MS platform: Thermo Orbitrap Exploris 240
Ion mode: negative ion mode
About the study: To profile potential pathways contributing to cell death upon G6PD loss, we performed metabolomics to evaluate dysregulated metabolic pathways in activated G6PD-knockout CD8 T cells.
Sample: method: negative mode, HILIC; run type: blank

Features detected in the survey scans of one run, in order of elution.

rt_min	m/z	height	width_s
13.34	436.835	5.8e3	15
13.34	448.841	5.1e3	10
13.34	98.956	4.0e3	7
13.37	129.019	1.1e4	17
13.37	173.009	7.1e3	17
13.37	194.911	4.8e3	15
13.37	308.889	4.5e3	27
13.37	189.040	4.1e3	30
13.37	312.850	3.4e3	20
13.40	134.895	9.6e3	30
13.40	145.062	4.9e3	13
13.40	175.024	4.6e3	15
13.40	345.871	4.2e3	32
13.42	321.153	4.1e3	45
13.42	256.961	3.7e3	22
13.42	202.029	3.5e3	10
13.45	314.946	1.1e4	70
13.45	145.970	6.2e3	70
13.45	274.880	4.4e3	12
13.45	237.953	4.2e3	20
13.45	194.912	4.1e3	7
13.45	156.944	4.0e3	15
13.48	327.887	5.8e3	52
13.48	188.935	4.2e3	25
13.48	116.959	3.4e3	25
13.51	116.933	5.8e3	37
13.51	322.886	5.5e3	40
13.51	396.867	5.2e3	112
13.51	233.924	4.2e3	45
13.51	189.008	3.7e3	42
13.53	115.004	1.2e4	18
13.53	236.992	4.3e3	42
13.53	380.869	3.9e3	22
13.53	365.867	3.5e3	12
13.53	199.007	3.4e3	22
13.53	450.922	3.4e3	25
13.56	201.025	9.9e4	75
13.56	434.948	1.0e4	77
13.56	361.876	6.3e3	54
13.56	264.979	6.0e3	143
13.56	285.896	4.3e3	61
13.56	71.013	4.2e3	18
13.56	428.932	4.2e3	25
13.56	311.897	4.1e3	18
13.56	344.958	3.9e3	25
13.59	142.996	9.2e4	214
13.59	174.992	4.9e4	77
13.59	256.995	1.3e4	61
13.59	410.987	7.4e3	52
13.59	353.888	7.4e3	23
13.59	283.029	6.9e3	54
13.59	323.021	5.0e3	43
13.59	422.844	4.5e3	30
13.59	305.023	4.5e3	18
13.59	436.928	4.5e3	84
13.59	230.924	4.2e3	55
13.62	133.014	3.9e4	38
13.62	328.984	2.2e4	135
13.62	368.976	1.6e4	91
13.62	132.982	1.2e4	82
13.62	322.967	1.1e4	55
13.62	346.928	1.1e4	78
13.62	203.023	1.1e4	66
13.62	263.012	9.2e3	66
13.62	241.018	6.4e3	61
13.62	338.998	5.2e3	49
13.62	450.980	4.7e3	25
13.62	364.879	4.6e3	22
13.62	312.914	3.8e3	28
13.62	378.886	3.3e3	15
13.64	240.964	2.6e4	128
13.64	202.026	8.3e3	68
13.64	261.131	7.5e3	61
13.64	350.885	7.4e3	27
13.64	386.921	6.3e3	84
13.64	339.895	5.5e3	23
13.64	188.914	5.3e3	127
13.64	440.861	5.2e3	22
13.64	306.990	4.6e3	91
13.64	272.935	4.5e3	60
13.64	338.906	4.4e3	22
13.64	414.858	4.2e3	20
13.64	228.958	4.1e3	25
13.64	452.892	3.7e3	17
13.64	444.963	3.5e3	17
13.64	476.853	3.4e3	12
13.67	113.022	3.0e4	217
13.67	179.056	2.4e4	67
13.67	354.924	1.3e4	334
13.67	192.973	6.6e3	38
13.67	474.941	5.7e3	86
13.67	484.850	5.3e3	23
13.67	270.969	5.3e3	207
13.67	338.878	5.3e3	23
13.67	500.826	4.3e3	22
13.67	308.895	4.3e3	22
13.67	297.904	4.3e3	20
13.67	355.872	3.9e3	20
13.67	376.871	3.8e3	15
13.67	366.876	3.7e3	82
13.67	202.029	3.5e3	15
13.70	248.987	9.2e3	213
13.70	347.886	5.7e3	25
13.70	125.900	4.9e3	20
13.73	158.993	6.3e3	13
13.73	403.868	3.6e3	22
13.73	279.961	3.5e3	25
13.76	194.912	8.9e3	8
13.76	260.906	7.4e3	8
13.76	368.870	5.0e3	37
13.76	358.946	4.8e3	207
13.76	326.878	4.6e3	35
13.76	247.984	4.6e3	134
13.76	279.233	4.1e3	15
13.76	188.945	3.7e3	13
13.76	384.886	3.4e3	10
13.76	421.853	3.4e3	22
13.78	117.929	7.7e4	10
13.78	236.953	5.6e4	12
13.78	192.911	3.9e4	10
13.78	196.903	3.0e4	8
13.78	114.934	2.8e4	8
13.78	84.991	1.8e4	7
13.78	220.913	1.4e4	8
13.78	118.927	1.3e4	10
13.78	134.895	1.1e4	10
13.78	140.986	1.1e4	5
13.78	232.965	9.3e3	18
13.78	345.015	8.3e3	23
13.78	336.964	8.0e3	143
13.78	314.930	6.8e3	13
13.78	244.874	6.6e3	8
13.78	290.894	6.3e3	12
13.78	237.953	6.0e3	27
13.78	354.877	5.7e3	111
13.78	330.990	4.2e3	70
13.78	156.944	3.8e3	12
13.81	154.947	6.8e4	71
13.81	96.970	6.5e4	7
13.81	232.925	3.1e4	46
13.81	254.961	2.8e4	146
13.81	174.955	2.2e4	89
13.81	276.943	1.5e4	209
13.81	418.902	6.7e3	53
13.81	194.900	6.0e3	20
13.81	335.902	3.7e3	20
13.81	225.149	3.4e3	20
13.84	178.972	7.8e4	7
13.84	192.955	7.0e4	8
13.84	232.979	4.0e4	60
13.84	173.957	3.6e4	64
13.84	150.945	1.5e4	8
13.84	148.965	1.5e4	8
13.84	155.947	4.9e3	64
13.84	72.993	4.3e3	26
13.84	241.001	3.9e3	8
13.87	78.959	5.2e4	7
13.87	364.960	9.3e3	16
13.87	208.934	3.8e3	10
13.90	282.958	5.4e4	92
13.90	240.947	5.1e4	112
13.90	264.908	1.9e4	18
13.90	306.919	1.6e4	102
13.90	304.940	1.4e4	24
13.90	324.876	6.2e3	14
13.90	340.906	4.9e3	10
13.90	322.893	4.4e3	11
13.90	337.898	3.6e3	43
13.92	224.916	6.0e4	111
13.92	278.932	4.1e4	119
13.92	214.880	1.2e4	11
13.92	240.890	8.6e3	58
13.92	300.914	8.1e3	17
13.92	360.935	7.8e3	114
13.92	256.921	6.4e3	68
13.92	308.898	6.3e3	14
13.92	132.030	4.0e3	24
13.95	192.966	9.9e3	6
13.95	141.021	7.5e3	21
13.95	191.971	7.5e3	6
13.95	420.873	6.6e3	112
13.95	189.004	5.7e3	6
13.95	176.948	5.2e3	8
13.95	424.898	5.1e3	38
13.95	193.950	4.9e3	8
13.95	173.118	3.4e3	44
13.97	260.892	6.6e4	117
13.97	380.851	1.6e4	110
13.97	380.880	1.2e4	117
13.97	288.950	7.1e3	66
13.97	239.016	6.0e3	21
13.97	196.976	5.1e3	66
13.97	164.957	5.1e3	42
13.97	118.016	3.6e3	45
14.00	270.889	5.4e3	124
14.00	120.035	4.9e3	55
14.00	165.021	4.6e3	14
14.00	462.883	4.1e3	11
14.00	479.832	3.6e3	14
14.00	219.081	3.5e3	34
